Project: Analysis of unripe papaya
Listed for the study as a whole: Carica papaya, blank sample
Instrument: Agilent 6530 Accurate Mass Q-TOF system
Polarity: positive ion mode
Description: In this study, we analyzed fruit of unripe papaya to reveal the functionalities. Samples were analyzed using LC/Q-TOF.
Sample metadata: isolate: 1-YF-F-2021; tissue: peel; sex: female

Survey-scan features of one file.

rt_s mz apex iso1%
4 139.965 1.6e3 -
5 121.138 1.6e3 -
6 114.979 1.3e3 -
8 122.053 2.9e3 -
9 139.965 2.1e3 -
9 100.937 1.2e3 -
9 157.965 2.3e3 -
9 59.050 1.3e3 -
10 98.012 1.6e3 -
10 175.978 2.3e3 -
12 159.970 1.5e3 -
12 172.970 1.3e3 -
13 124.962 2.4e3 -
13 143.037 1.2e3 -
13 100.935 1.3e3 -
15 112.958 2.0e3 -
16 142.962 2.2e3 -
17 154.966 1.7e3 -
19 172.971 1.6e3 -
19 99.967 1.5e3 -
19 98.967 1.4e3 -
19 98.015 1.7e3 -
20 186.961 1.2e3 -
20 154.970 1.9e3 -
21 157.966 2.2e3 -
21 130.006 1.6e3 -
23 159.968 1.5e3 -
23 143.035 1.2e3 -
24 100.939 1.6e3 -
25 154.968 2.0e3 -
25 175.015 1.6e3 -
25 97.934 1.6e3 -
25 123.966 1.5e3 -
27 130.007 1.7e3 -
27 99.967 1.2e3 -
28 98.966 1.8e3 -
28 97.934 1.2e3 -
29 157.966 2.5e3 -
29 125.969 1.3e3 -
30 172.971 1.4e3 -
30 125.965 1.6e3 -
30 159.972 1.4e3 -
30 154.970 1.8e3 -
32 156.972 1.5e3 -
32 144.982 1.5e3 -
33 142.962 2.2e3 -
33 121.139 1.8e3 -
33 112.958 2.1e3 -
34 131.931 2.1e3 -
34 112.961 1.9e3 -
34 139.968 1.9e3 -
34 157.966 2.4e3 -
34 97.932 1.3e3 -
34 154.970 1.8e3 -
36 98.012 1.7e3 -
36 159.967 1.3e3 -
36 114.978 1.6e3 -
36 144.980 1.3e3 -
37 186.961 1.4e3 -
37 98.964 1.6e3 -
39 112.960 2.0e3 -
39 125.964 1.9e3 -
40 154.967 2.0e3 -
40 172.973 1.5e3 -
40 156.970 1.4e3 -
41 120.968 1.2e3 -
41 175.018 1.7e3 -
41 172.969 1.3e3 -
42 98.967 1.5e3 -
42 159.970 1.2e3 -
43 172.972 1.6e3 -
43 143.960 1.6e3 -
43 142.962 2.3e3 -
44 100.933 1.8e3 -
44 98.962 1.9e3 -
45 175.017 1.9e3 -
45 97.933 1.4e3 -
46 131.930 2.1e3 -
46 159.970 1.5e3 -
47 154.967 2.5e3 -
47 119.028 1.4e3 -
47 99.967 1.6e3 -
47 97.933 1.3e3 -
48 100.932 1.7e3 -
48 126.966 1.6e3 -
48 139.965 1.9e3 -
49 125.966 1.9e3 -
49 114.981 1.8e3 -
50 200.002 1.9e3 -
50 142.962 2.2e3 -
50 100.937 1.9e3 -
51 143.035 1.2e3 -
51 124.962 1.7e3 -
51 186.958 1.6e3 -
51 142.053 1.2e3 -
52 200.000 2.3e3 -
52 98.965 1.8e3 -
53 172.971 1.6e3 -
54 186.961 1.4e3 -
55 126.968 1.5e3 -
55 186.964 1.7e3 -
55 139.968 1.3e3 -
55 100.932 1.7e3 -
55 98.012 1.6e3 -
55 115.935 1.2e3 -
56 143.960 1.4e3 -
57 126.965 1.5e3 -
57 100.937 1.5e3 -
58 98.968 1.3e3 -
58 694.138 1.2e3 -
58 89.939 1.7e3 -
59 142.964 2.4e3 -
60 130.006 1.4e3 -
60 100.934 1.6e3 -
60 98.965 1.4e3 -
63 186.959 2.2e3 -
63 125.968 1.3e3 -
63 157.966 2.9e3 -
64 98.014 1.3e3 -
64 98.969 1.3e3 -
64 159.970 1.5e3 -
65 159.967 1.4e3 -
65 131.932 1.7e3 -
65 100.934 1.5e3 -
67 112.958 2.3e3 -
68 122.053 2.6e3 -
68 100.933 1.4e3 -
68 172.972 1.8e3 -
68 125.966 1.3e3 -
69 172.974 1.3e3 -
70 98.012 1.5e3 -
71 959.964 1.4e3 -
72 159.967 1.6e3 -
72 100.936 1.6e3 -
72 172.975 2.1e3 -
72 139.965 1.8e3 -
73 114.981 1.9e3 -
75 98.968 1.5e3 -
75 98.012 1.4e3 -
75 156.970 1.5e3 -
75 172.975 1.9e3 -
75 186.959 1.8e3 -
76 200.001 2.0e3 -
76 100.935 1.6e3 -
77 186.961 1.7e3 -
78 129.970 1.5e3 -
78 125.965 1.3e3 -
78 126.965 1.3e3 -
79 143.961 1.2e3 -
81 159.970 1.5e3 -
81 143.034 1.3e3 -
82 172.971 1.7e3 -
83 99.927 1.9e3 -
83 175.019 1.5e3 -
83 143.959 1.4e3 -
84 408.308 1.3e3 -
85 172.975 1.9e3 -
86 959.964 1.4e3 -
86 99.930 1.4e3 -
86 126.965 1.6e3 -
87 142.961 2.1e3 -
87 139.964 1.7e3 -
87 98.967 1.5e3 -
87 125.965 1.4e3 -
88 100.936 1.5e3 -
88 129.970 1.5e3 -
89 156.969 1.6e3 -
89 147.023 1.6e3 -
89 100.933 1.9e3 -
90 154.967 1.7e3 -
90 112.958 2.2e3 -
90 172.972 1.6e3 -
91 102.013 2.7e3 -
91 99.928 2.5e3 -
91 159.971 1.8e3 -
92 98.971 1.3e3 -
92 131.930 1.8e3 -
93 186.956 2.6e3 -
93 154.971 1.5e3 -
93 122.053 2.7e3 -
93 130.007 2.1e3 -
93 172.975 1.7e3 -
94 119.028 1.5e3 -
94 99.926 1.8e3 -
94 142.052 1.3e3 -
95 182.902 2.5e3 -
95 199.999 2.3e3 -
95 68.984 2.3e3 -
95 139.968 1.9e3 -
95 78.023 1.5e3 -
95 170.061 1.5e3 -
95 100.956 1.4e3 -
95 186.963 2.2e3 -
95 129.974 1.5e3 -
95 98.971 1.4e3 -
95 153.036 1.3e3 -
96 175.017 2.9e3 -
96 223.990 1.3e3 -
96 185.066 2.4e3 -
96 99.055 1.5e3 -
